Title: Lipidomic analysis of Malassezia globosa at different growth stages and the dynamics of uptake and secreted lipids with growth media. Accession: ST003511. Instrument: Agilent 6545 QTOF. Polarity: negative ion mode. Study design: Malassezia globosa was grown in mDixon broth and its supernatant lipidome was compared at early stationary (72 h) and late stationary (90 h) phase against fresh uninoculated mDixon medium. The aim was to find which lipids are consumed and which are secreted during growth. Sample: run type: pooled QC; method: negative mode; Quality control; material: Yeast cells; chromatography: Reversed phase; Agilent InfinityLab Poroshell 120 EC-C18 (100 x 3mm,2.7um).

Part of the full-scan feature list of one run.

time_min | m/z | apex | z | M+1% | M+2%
11.12 | 173.011 | 1.2e3 | - | - | -
11.14 | 207.010 | 1.1e3 | - | - | -
11.16 | 601.486 | 2.0e3 | 1 | 30 | -
11.19 | 220.028 | 1.4e3 | - | - | -
11.19 | 206.015 | 1.2e3 | - | - | -
11.20 | 218.929 | 1.6e3 | - | - | -
11.21 | 125.900 | 1.4e3 | - | - | -
11.25 | 147.009 | 2.1e3 | - | - | -
11.26 | 231.012 | 1.1e3 | - | - | -
11.28 | 189.022 | 1.1e3 | - | - | -
11.28 | 217.036 | 1.0e3 | - | - | -
11.29 | 219.028 | 1.4e3 | - | - | -
11.29 | 182.989 | 1.7e3 | - | - | -
11.31 | 231.015 | 1.2e3 | - | - | -
11.35 | 156.014 | 1.3e3 | - | - | -
11.35 | 175.022 | 1.7e3 | - | - | -
11.35 | 262.039 | 1.2e3 | - | - | -
11.36 | 125.900 | 1.3e3 | - | - | -
11.38 | 255.233 | 1.3e3 | - | - | -
11.38 | 628.504 | 1.0e3 | 1 | 33 | -
11.39 | 627.501 | 1.5e3 | - | - | -
11.42 | 284.269 | 1.8e3 | - | - | -
11.43 | 218.928 | 1.7e3 | - | - | -
11.45 | 104.001 | 1.2e3 | - | - | -
11.46 | 161.004 | 1.3e3 | - | - | -
11.46 | 128.999 | 1.2e3 | - | - | -
11.46 | 529.321 | 1.0e3 | - | - | -
11.47 | 219.049 | 1.1e3 | - | - | -
11.50 | 311.297 | 1.2e3 | - | - | -
11.50 | 231.014 | 1.2e3 | - | - | -
11.51 | 129.000 | 1.1e3 | - | - | -
11.53 | 156.014 | 1.8e3 | - | - | -
11.55 | 112.007 | 1.3e3 | - | - | -
11.56 | 170.833 | 1.6e3 | - | - | -
11.57 | 185.011 | 1.0e3 | - | - | -
11.59 | 207.009 | 1.5e3 | - | - | -
11.59 | 674.546 | 1.1e3 | 1 | 40 | -
11.60 | 177.002 | 1.3e3 | - | - | -
11.61 | 673.543 | 2.2e3 | - | - | -
11.62 | 247.027 | 1.0e3 | - | - | -
11.64 | 558.333 | 1.2e3 | - | - | -
11.64 | 250.021 | 1.1e3 | - | - | -
11.64 | 107.025 | 1.2e3 | - | - | -
11.65 | 175.874 | 1.0e3 | - | - | -
11.66 | 915.601 | 1.3e3 | - | - | -
11.67 | 544.351 | 1.6e3 | - | - | -
11.67 | 174.024 | 1.4e3 | - | - | -
11.68 | 573.362 | 1.2e3 | 1 | 42 | -
11.71 | 461.311 | 1.7e3 | - | - | -
11.74 | 146.012 | 1.9e3 | - | - | -
11.74 | 217.035 | 1.0e3 | - | - | -
11.77 | 246.065 | 1.0e3 | - | - | -
11.77 | 159.021 | 1.0e3 | - | - | -
11.79 | 219.029 | 1.9e3 | - | - | -
11.79 | 218.031 | 1.4e3 | - | - | -
11.81 | 247.025 | 1.6e3 | - | - | -
11.81 | 221.025 | 1.1e3 | - | - | -
11.83 | 746.610 | 1.5e3 | 1 | 40 | -
11.84 | 132.924 | 1.7e3 | - | - | -
11.85 | 177.016 | 1.1e3 | - | - | -
11.87 | 731.624 | 1.2e3 | - | - | -
11.87 | 709.649 | 2.1e3 | - | - | -
11.87 | 191.016 | 1.9e3 | - | - | -
11.89 | 959.222 | 2.4e3 | 1 | 85 | 81
11.89 | 930.212 | 2.1e3 | - | - | -
11.89 | 861.222 | 1.6e3 | 1 | 74 | 72
11.89 | 975.217 | 1.3e3 | 1 | 69 | 60
11.89 | 958.225 | 1.1e3 | - | - | -
11.90 | 417.323 | 1.7e3 | - | - | -
11.90 | 147.064 | 1.0e3 | - | - | -
11.90 | 247.026 | 1.5e3 | - | - | -
11.90 | 710.652 | 1.1e3 | - | - | -
11.91 | 128.001 | 1.5e3 | - | - | -
11.92 | 104.997 | 1.9e3 | - | - | -
11.92 | 105.018 | 1.7e3 | - | - | -
11.92 | 233.028 | 1.3e3 | - | - | -
11.92 | 231.013 | 1.1e3 | - | - | -
11.93 | 339.328 | 1.1e3 | - | - | -
11.94 | 671.547 | 2.8e3 | 1 | 32 | -
11.95 | 175.021 | 1.6e3 | - | - | -
11.95 | 886.222 | 1.4e3 | - | - | -
11.95 | 696.559 | 3.0e3 | 1 | 48 | -
11.95 | 311.296 | 1.2e3 | - | - | -
11.96 | 885.220 | 1.8e3 | - | - | -
11.98 | 231.014 | 1.1e3 | - | - | -
12.00 | 579.501 | 1.8e3 | 1 | 47 | -
12.00 | 136.862 | 1.2e3 | - | - | -
12.03 | 159.022 | 1.1e3 | - | - | -
12.04 | 529.324 | 1.1e3 | - | - | -
12.07 | 134.894 | 1.1e3 | - | - | -
12.08 | 206.014 | 1.2e3 | - | - | -
12.10 | 415.322 | 1.2e3 | - | - | -
12.11 | 239.060 | 1.7e3 | - | - | -
12.11 | 561.329 | 1.0e3 | - | - | -
12.12 | 313.079 | 2.1e3 | - | - | -
12.12 | 165.041 | 1.6e3 | - | - | -
12.12 | 1021.224 | 1.4e3 | 1 | 66 | 39
12.12 | 223.028 | 1.1e3 | - | - | -
12.12 | 1019.226 | 2.1e3 | - | - | -
12.13 | 1047.238 | 1.1e3 | 1 | 65 | -
12.14 | 1020.225 | 2.0e3 | - | - | -
12.15 | 128.998 | 1.5e3 | - | - | -
12.15 | 559.330 | 1.5e3 | - | - | -
12.15 | 156.014 | 1.4e3 | - | - | -
12.15 | 335.012 | 1.1e3 | - | - | -
12.16 | 148.008 | 1.5e3 | - | - | -
12.19 | 107.025 | 1.1e3 | - | - | -
12.20 | 219.028 | 1.8e3 | - | - | -
12.21 | 116.928 | 1.1e3 | - | - | -
12.23 | 247.061 | 1.3e3 | - | - | -
12.24 | 263.036 | 1.0e3 | - | - | -
12.25 | 160.008 | 1.2e3 | - | - | -
12.26 | 516.324 | 2.3e3 | - | - | -
12.27 | 134.865 | 2.4e3 | - | - | -
12.27 | 125.900 | 1.2e3 | - | - | -
12.28 | 221.025 | 1.1e3 | - | - | -
12.29 | 142.924 | 1.1e3 | - | - | -
12.29 | 104.021 | 1.1e3 | - | - | -
12.30 | 560.330 | 1.1e3 | - | - | -
12.31 | 262.039 | 1.0e3 | - | - | -
12.33 | 175.873 | 1.0e3 | - | - | -
12.34 | 189.023 | 1.0e3 | - | - | -
12.35 | 156.014 | 1.6e3 | - | - | -
12.35 | 579.501 | 2.0e3 | - | - | -
12.35 | 580.505 | 1.2e3 | - | - | -
12.37 | 246.026 | 1.5e3 | - | - | -
12.37 | 293.180 | 1.4e3 | - | - | -
12.37 | 841.195 | 1.3e3 | 1 | 75 | 53
12.39 | 255.233 | 1.4e3 | - | - | -
12.40 | 107.025 | 1.1e3 | - | - | -
12.41 | 177.002 | 1.3e3 | - | - | -
12.43 | 177.017 | 1.3e3 | - | - | -
12.43 | 128.001 | 1.2e3 | - | - | -
12.43 | 168.836 | 1.2e3 | - | - | -
12.45 | 745.612 | 2.0e3 | - | - | -
12.46 | 293.178 | 1.2e3 | - | - | -
12.49 | 218.031 | 1.4e3 | - | - | -
12.49 | 219.011 | 1.3e3 | - | - | -
12.49 | 128.999 | 1.2e3 | - | - | -
12.51 | 247.024 | 1.8e3 | - | - | -
12.53 | 231.013 | 1.2e3 | - | - | -
12.55 | 159.021 | 1.1e3 | - | - | -
12.56 | 230.014 | 1.1e3 | - | - | -
12.57 | 139.007 | 1.1e3 | - | - | -
12.61 | 172.830 | 1.2e3 | - | - | -
12.62 | 148.008 | 1.2e3 | - | - | -
12.63 | 173.011 | 1.4e3 | - | - | -
12.63 | 451.294 | 1.1e3 | - | - | -
12.65 | 191.016 | 1.9e3 | - | - | -
12.67 | 218.928 | 1.5e3 | - | - | -
12.67 | 235.024 | 1.4e3 | - | - | -
12.69 | 206.014 | 1.6e3 | - | - | -
12.69 | 233.029 | 1.1e3 | - | - | -
12.71 | 156.014 | 1.2e3 | - | - | -
12.71 | 160.009 | 1.2e3 | - | - | -
12.72 | 112.007 | 1.4e3 | - | - | -
12.73 | 529.322 | 1.2e3 | - | - | -
12.73 | 513.329 | 1.3e3 | - | - | -
12.74 | 673.524 | 1.5e3 | 1 | 42 | -
12.75 | 113.003 | 1.9e3 | - | - | -
12.75 | 132.868 | 1.5e3 | - | - | -
12.75 | 246.065 | 1.2e3 | - | - | -
12.76 | 697.505 | 1.7e3 | 1 | 35 | -
12.77 | 337.207 | 1.0e3 | - | - | -
12.77 | 176.020 | 1.2e3 | - | - | -
12.82 | 159.022 | 1.1e3 | - | - | -
12.84 | 170.833 | 2.0e3 | - | - | -
12.86 | 148.008 | 1.4e3 | - | - | -
12.87 | 245.029 | 1.1e3 | - | - | -
12.88 | 109.041 | 1.1e3 | - | - | -
12.88 | 247.027 | 1.3e3 | - | - | -
12.89 | 132.923 | 1.7e3 | - | - | -
12.91 | 723.521 | 1.2e3 | - | - | -
12.92 | 281.249 | 1.1e3 | - | - | -
12.94 | 247.025 | 1.3e3 | - | - | -
12.96 | 102.006 | 1.0e3 | - | - | -
12.97 | 532.321 | 1.3e3 | - | - | -
13.00 | 161.005 | 1.3e3 | - | - | -
13.02 | 143.901 | 2.0e3 | - | - | -
13.03 | 116.026 | 1.1e3 | - | - | -
13.06 | 1177.786 | 3.1e3 | 1 | 42 | -
13.06 | 629.517 | 1.8e3 | - | - | -
13.06 | 206.015 | 1.6e3 | - | - | -
13.07 | 337.207 | 1.3e3 | - | - | -
13.07 | 193.012 | 1.2e3 | - | - | -
13.08 | 132.013 | 2.4e3 | - | - | -
13.08 | 146.012 | 1.6e3 | - | - | -
13.08 | 459.315 | 1.5e3 | - | - | -
13.08 | 105.017 | 1.4e3 | - | - | -
13.10 | 104.001 | 1.5e3 | - | - | -
13.12 | 182.988 | 1.8e3 | - | - | -
13.12 | 231.013 | 1.1e3 | - | - | -
13.17 | 804.108 | 1.0e3 | - | - | -
13.20 | 247.024 | 1.4e3 | - | - | -
13.20 | 803.107 | 1.0e3 | - | - | -
13.20 | 1026.163 | 1.0e3 | 1 | 97 | 44
13.20 | 234.027 | 1.4e3 | - | - | -
13.20 | 104.021 | 1.1e3 | - | - | -
13.21 | 232.013 | 2.7e3 | - | - | -
13.21 | 186.957 | 1.0e3 | - | - | -
